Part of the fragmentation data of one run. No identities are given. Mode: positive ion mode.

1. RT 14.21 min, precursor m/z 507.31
347.2813 4
361.3098 4
377.4286 4
379.3267 7
403.3341 5
405.2578 5
417.2889 6
419.2557 9
431.3495 8
433.4013 17
445.3752 12
447.2949 25
449.3499 4
457.2596 6
461.2211 7
463.3700 28
471.2859 7
475.1447 100
476.2982 4
477.3893 6
488.6513 8
489.2661 47

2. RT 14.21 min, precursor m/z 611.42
349.3539 5
419.3076 7
421.3341 8
483.2525 5
509.4405 11
521.3005 9
523.4396 6
531.3980 5
535.3889 8
537.3749 13
549.3892 11
551.2623 38
561.3669 7
567.3956 25
575.3210 9
579.3316 100
580.3041 8
581.3463 7
583.4237 9
593.3734 60
594.4828 11
611.4159 11

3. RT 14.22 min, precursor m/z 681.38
491.3959 5
549.4631 6
553.4484 8
563.3964 5
577.3854 6
593.3931 8
605.3862 7
607.3898 13
617.3947 5
619.3812 14
620.4287 7
621.4343 21
636.5851 11
637.4294 26
644.4379 9
645.4771 14
648.3908 44
649.3746 100
650.4250 7
662.5554 50
663.4389 55
664.4426 8

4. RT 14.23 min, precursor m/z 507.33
335.2214 4
361.2776 5
379.2382 8
393.2966 4
403.2548 8
405.2695 6
419.3438 11
431.4265 9
433.2917 22
445.3181 17
447.3255 32
449.2863 5
457.2944 8
461.1829 8
463.3794 30
471.3603 10
475.2643 100
476.2085 9
477.2857 8
479.4052 8
488.3731 6
489.3087 66

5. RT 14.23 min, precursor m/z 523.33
377.3541 4
395.2904 4
419.3721 7
421.3415 4
434.4745 20
435.3867 13
447.4691 6
449.3433 16
461.3387 12
463.3406 25
465.2988 4
479.3237 26
486.6795 5
487.4615 6
490.5737 18
491.3179 100
492.2805 5
493.3493 5
495.3061 4
504.4263 23
505.3510 63
506.6033 5

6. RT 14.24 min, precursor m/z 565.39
419.2825 5
433.2804 9
435.2521 5
437.2228 5
461.2717 9
463.3304 6
475.3357 6
477.3303 10
489.2731 11
491.3068 15
503.3860 14
505.3452 35
506.3270 5
519.3092 5
521.4644 31
529.3293 9
533.3941 100
534.4337 9
535.4185 7
537.4130 6
547.2995 59
548.3134 6

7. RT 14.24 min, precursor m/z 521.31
361.3332 5
375.2004 5
389.2402 6
391.3152 5
401.1744 5
417.4113 9
419.4022 6
433.3536 9
445.3619 8
447.2318 19
459.3035 16
461.3071 37
471.3248 6
475.3210 5
477.2894 34
485.2560 7
488.4679 9
489.3069 100
491.3541 6
493.0402 6
502.7126 13
503.3469 68

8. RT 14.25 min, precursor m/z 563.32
431.3885 5
435.3395 5
459.2725 5
475.4524 7
487.3363 8
488.4167 5
489.3704 17
501.3560 17
503.3297 25
504.2985 7
513.3780 7
517.2844 6
519.4281 37
520.4013 6
527.2953 12
530.2969 12
531.3136 100
532.3279 19
533.4641 6
544.6039 9
545.3719 66
546.3295 14

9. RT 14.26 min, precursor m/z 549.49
403.2999 4
421.2758 6
443.3393 4
445.2994 6
447.3085 4
461.2709 10
463.3065 5
473.2874 10
475.3750 17
476.3638 4
487.3450 12
489.2837 24
490.3577 5
505.3114 39
506.4116 5
513.4189 5
517.2968 100
518.3788 8
519.3697 5
521.3266 4
531.3185 56
532.3328 8

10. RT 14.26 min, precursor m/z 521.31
361.2693 5
389.3048 6
393.2775 7
417.2587 9
419.3528 6
433.3290 10
445.3956 12
447.3003 17
459.3163 17
460.3887 5
461.3682 31
471.3546 5
475.2491 7
476.2639 6
477.3092 36
485.4429 7
488.3427 26
489.2780 100
491.4711 7
502.4554 27
503.3253 61
504.3441 7

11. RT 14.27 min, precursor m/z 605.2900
477.2755 16
489.4001 7
501.2735 8
517.3792 11
529.3878 7
531.3159 19
542.8752 5
543.5107 18
544.4774 5
545.3445 30
547.3655 6
559.5210 7
560.4641 7
561.3836 46
569.4174 12
572.4203 23
573.3614 100
574.5970 5
575.4238 8
577.5175 8
586.5872 19
587.4648 59

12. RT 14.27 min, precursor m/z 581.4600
451.2648 5
453.2926 8
463.3723 6
477.4412 6
479.2650 8
493.4142 8
505.2230 12
507.2694 24
517.1570 5
519.3411 8
520.5178 7
521.2828 32
522.3327 6
535.3152 7
537.4642 32
545.3887 8
549.3167 100
550.3560 10
551.4142 9
553.4623 7
563.4135 61
564.3695 8

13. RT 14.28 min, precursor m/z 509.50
347.2665 4
363.4022 5
377.2715 5
381.3381 6
391.3267 3
405.3590 6
421.2668 11
433.3032 7
435.3616 17
447.4093 11
449.2881 34
451.2568 4
459.3624 4
463.3213 4
465.3267 26
473.3340 7
477.3168 100
478.4005 4
479.4341 4
481.3087 6
491.3001 52
492.3403 5

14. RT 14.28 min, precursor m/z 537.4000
391.2809 6
405.3434 5
409.3145 8
419.3041 5
433.4074 7
435.3644 5
449.3680 9
461.3617 8
463.2853 22
473.2650 5
475.2787 19
477.3114 27
478.4700 5
493.3157 41
501.3885 12
505.2425 100
506.2681 8
507.2867 5
509.3839 5
518.6865 11
519.3532 61
520.4240 6

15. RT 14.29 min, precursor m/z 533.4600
401.2734 4
403.2803 4
405.2871 8
429.1506 6
431.3104 4
445.2991 11
457.4173 7
459.3115 15
471.3184 15
473.2261 26
475.2961 4
483.2291 6
487.2465 5
489.3358 40
490.3944 4
497.3394 13
501.2659 100
502.3715 11
503.4132 5
505.3397 6
515.3101 64
516.3027 7

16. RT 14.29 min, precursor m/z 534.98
403.3341 6
407.3752 9
431.2927 10
433.3863 5
447.2954 9
458.2790 6
459.2955 10
461.2853 18
471.3351 5
472.2935 7
473.3162 16
474.3647 10
475.3138 30
490.3210 22
491.2880 37
498.3603 10
499.4330 10
502.2527 71
503.2764 100
505.3241 6
516.3259 63
517.3657 68

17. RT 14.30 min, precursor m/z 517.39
389.1751 8
401.2694 6
411.2987 4
415.2576 7
429.3812 12
441.2663 8
443.2215 22
453.3237 6
455.4071 18
457.3522 24
467.3488 6
471.3185 5
473.2628 37
479.2757 4
481.2368 15
485.2549 100
486.2948 8
487.3880 10
489.4112 7
498.4825 4
499.2838 56
500.2623 6

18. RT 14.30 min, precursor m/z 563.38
377.2016 4
431.2606 5
435.3326 4
447.3419 4
449.3538 3
457.3812 5
461.3298 5
473.2450 4
475.3568 9
487.3802 10
489.2913 17
501.3816 14
503.3979 31
505.3668 8
517.3269 5
519.3139 30
527.3809 10
531.2670 100
532.1882 5
533.3580 6
535.2726 8
545.2937 62

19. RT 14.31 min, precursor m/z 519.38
373.1611 6
387.2148 5
391.3221 7
403.3450 6
415.3347 5
431.3403 11
433.2682 5
443.3541 10
445.2205 21
455.3890 4
457.3746 19
459.2851 28
469.2089 5
473.3185 6
475.3024 47
483.3759 10
487.2687 100
488.3773 6
489.3760 8
491.2607 7
501.2780 66
502.2866 5

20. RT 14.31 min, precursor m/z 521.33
375.2617 6
391.1655 6
393.3259 7
417.4096 10
419.2816 6
433.3735 14
435.3181 6
445.2112 11
447.3790 18
459.2834 19
461.2673 27
463.3807 5
471.2363 5
475.3268 6
477.2245 43
485.4241 8
489.3123 100
490.3104 10
491.2780 7
502.5958 19
503.3214 62
504.3046 7

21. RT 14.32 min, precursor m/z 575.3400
301.2025 9
427.2475 18
431.2546 14
447.2510 9
459.3539 6
471.3619 6
473.2828 7
475.3772 6
487.4009 9
499.4778 10
501.3002 23
513.3738 20
514.5541 9
515.4314 28
531.3087 54
539.4029 12
542.6248 7
543.3028 100
545.4601 10
547.4318 6
556.3275 6
557.4169 65

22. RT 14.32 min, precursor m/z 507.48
373.3390 4
375.2996 4
379.3655 6
389.3202 5
417.2745 4
419.2977 12
431.2915 8
433.3771 21
445.3559 17
447.2348 33
448.2771 4
449.2956 6
457.4240 7
461.3112 4
463.3029 35
464.3636 4
471.3326 7
475.2707 100
476.3841 12
477.3749 7
489.3292 57
490.3727 7

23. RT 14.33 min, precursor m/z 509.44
377.0662 4
381.2343 7
391.2216 4
393.3235 4
405.2593 8
407.2807 4
421.4080 12
433.3112 9
435.3779 18
447.3543 13
449.1974 22
450.3256 4
451.2790 4
459.3483 6
463.2987 6
465.3207 26
473.2715 9
477.2670 100
478.3185 8
481.3107 4
491.3038 53
492.4007 7

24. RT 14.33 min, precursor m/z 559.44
413.2655 7
427.3847 6
431.3001 9
445.1660 5
455.3634 5
469.2892 6
471.3726 5
473.3196 5
483.3425 9
485.4150 23
497.3306 20
499.4352 30
500.3200 6
514.7198 5
515.3569 42
523.2737 14
527.3406 100
528.4842 10
529.4648 5
531.3554 6
541.3393 67
542.4020 9

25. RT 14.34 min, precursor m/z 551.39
391.2753 5
419.2857 4
423.3701 7
431.2742 4
447.2747 6
449.4124 7
461.3510 5
463.3030 8
475.3923 7
477.4214 20
487.3351 6
489.3022 17
491.3437 29
501.4058 6
507.4543 31
515.2215 15
519.2918 100
520.3907 8
521.4167 5
532.6231 7
533.3227 61
534.2590 5

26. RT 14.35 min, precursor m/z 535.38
389.2638 4
391.2668 4
407.2800 7
431.3041 7
433.2294 5
447.4239 10
459.3069 9
461.3749 15
471.3588 5
473.3382 14
475.3176 32
485.4150 5
489.4111 5
491.3874 30
499.3839 6
503.2789 100
504.2895 7
505.3951 6
507.2817 5
516.6972 7
517.3658 55
518.4283 4

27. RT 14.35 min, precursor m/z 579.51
433.3513 4
435.3884 6
451.2476 8
461.3891 4
475.3847 4
477.4316 4
491.3697 9
503.2608 8
505.3060 19
515.2800 4
517.2621 11
519.3254 28
520.3734 6
533.3823 5
535.3322 34
543.3840 6
547.2955 100
548.4189 10
549.4413 7
551.3533 5
561.3002 55
562.3634 6

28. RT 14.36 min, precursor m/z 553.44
393.1886 4
407.3187 5
425.3073 7
435.4131 5
449.2885 7
451.2726 7
465.2406 10
477.3315 7
479.3289 20
491.3742 14
493.2418 31
494.2720 5
503.3334 5
507.3184 5
509.3826 25
517.4327 8
521.2651 100
522.2971 5
523.3627 8
525.3344 4
535.2936 62
536.2772 5

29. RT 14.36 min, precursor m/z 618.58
490.4268 11
491.4261 8
531.4282 9
542.3234 9
544.5539 20
545.3394 17
556.3113 12
557.3895 20
558.3727 14
559.3730 22
568.3644 10
573.6300 15
574.5170 38
575.5084 34
582.3347 13
583.4450 11
586.3582 100
587.3102 85
590.5359 8
591.4503 9
600.3810 82
601.4816 54

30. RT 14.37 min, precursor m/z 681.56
491.4411 5
535.4349 5
549.5361 8
553.4787 11
563.3721 5
577.4144 7
591.3282 4
593.3921 11
605.4625 6
607.3868 24
619.3682 14
621.3342 27
631.4036 5
637.4163 25
645.3731 13
649.3586 100
650.3713 8
651.5173 6
653.4183 6
662.7538 20
663.4176 49
664.4517 8

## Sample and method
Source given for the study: uncultured eukaryote
Mass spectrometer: LTQ XL
Preparation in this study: Seawater dissolved organic matter extracted on PPL resin, eluted with methanol; LTQ XL mass spectrometry.
Setting: pier seawater
Extract: PPL resin solid-phase extraction, methanol eluate
Material: marine dissolved organic matter from seawater
Method: LTQ XL
Title: SIO Pierwater Marine DOM extract by PPL Resin
Repository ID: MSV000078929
